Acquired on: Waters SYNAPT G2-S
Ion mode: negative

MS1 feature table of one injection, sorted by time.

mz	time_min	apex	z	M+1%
245.508	2.55	3.6e2	-	-
289.166	2.55	3.5e2	-	-
263.005	2.55	3.5e2	-	-
212.117	2.55	2.7e2	-	-
247.018	2.57	3.4e3	1	14
124.040	2.57	3.4e3	-	-
289.039	2.57	2.3e3	1	17
629.205	2.57	1.8e3	-	-
208.062	2.57	1.2e3	-	-
377.183	2.57	1.1e3	-	-
212.444	2.57	7.1e2	-	-
227.039	2.57	6.5e2	-	-
164.071	2.57	5.8e2	-	-
401.148	2.57	5.6e2	-	-
245.455	2.57	5.6e2	-	-
394.154	2.57	5.2e2	-	-
212.372	2.57	4.8e2	-	-
413.146	2.57	4.6e2	-	-
245.472	2.57	4.0e2	-	-
345.120	2.57	4.0e2	-	-
245.526	2.57	3.7e2	-	-
285.985	2.57	3.4e2	-	-
447.093	2.57	2.8e2	-	-
212.486	2.57	2.6e2	-	-
214.009	2.60	1.9e3	-	-
417.142	2.60	1.8e3	-	-
202.108	2.60	7.6e2	-	-
501.987	2.60	7.1e2	-	-
458.024	2.60	6.2e2	-	-
449.111	2.60	4.5e2	-	-
380.175	2.60	4.4e2	-	-
288.092	2.60	3.4e2	-	-
243.033	2.60	2.8e2	-	-
245.541	2.60	2.6e2	-	-
317.124	2.61	2.3e3	1	24
285.171	2.61	1.8e3	-	-
387.130	2.61	1.6e3	-	-
292.123	2.61	1.5e3	-	-
294.098	2.61	1.3e3	-	-
462.968	2.61	1.1e3	-	-
287.056	2.61	7.3e2	-	-
515.016	2.61	4.7e2	-	-
715.003	2.61	4.3e2	-	-
255.047	2.61	4.2e2	-	-
201.023	2.61	3.6e2	-	-
647.201	2.61	2.9e2	-	-
374.182	2.63	2.9e3	-	-
495.975	2.63	2.2e3	1	29
633.223	2.63	1.8e3	-	-
332.118	2.63	1.2e3	-	-
337.152	2.63	9.9e2	-	-
428.045	2.63	6.5e2	-	-
212.454	2.63	4.7e2	-	-
253.036	2.65	3.8e3	1	12
130.998	2.65	1.5e3	-	-
576.140	2.65	1.4e3	-	-
103.003	2.65	1.2e3	-	-
264.090	2.65	1.1e3	-	-
488.028	2.65	7.2e2	-	-
303.109	2.65	6.5e2	-	-
598.123	2.65	6.3e2	-	-
849.304	2.65	5.7e2	-	-
376.143	2.65	4.2e2	-	-
259.062	2.65	3.6e2	-	-
209.082	2.65	3.5e2	-	-
669.183	2.65	3.4e2	-	-
275.149	2.65	3.2e2	-	-
201.113	2.67	2.5e3	-	-
253.052	2.67	2.2e3	-	-
107.050	2.67	1.6e3	-	-
451.066	2.67	1.5e3	-	-
367.014	2.67	1.2e3	-	-
199.098	2.67	1.1e3	-	-
385.113	2.67	1.0e3	-	-
309.102	2.67	9.5e2	-	-
461.109	2.67	8.2e2	-	-
343.141	2.67	7.3e2	-	-
496.187	2.67	6.1e2	-	-
268.991	2.67	3.8e2	-	-
190.982	2.67	3.2e2	-	-
289.166	2.67	3.0e2	-	-
245.552	2.67	2.6e2	-	-
405.213	2.68	4.4e3	1	20
407.090	2.68	2.2e3	-	-
397.151	2.68	1.7e3	1	20
273.171	2.68	9.8e2	-	-
361.115	2.68	9.2e2	-	-
431.193	2.68	8.4e2	-	-
419.136	2.68	7.8e2	-	-
669.206	2.68	6.5e2	-	-
302.056	2.68	5.2e2	-	-
399.041	2.68	4.2e2	-	-
482.013	2.68	3.2e2	-	-
241.108	2.70	3.4e3	-	-
228.125	2.70	3.0e3	-	-
629.204	2.70	1.7e3	-	-
245.139	2.70	8.4e2	-	-
347.078	2.70	6.6e2	-	-
116.050	2.70	6.0e2	-	-
662.217	2.70	5.8e2	-	-
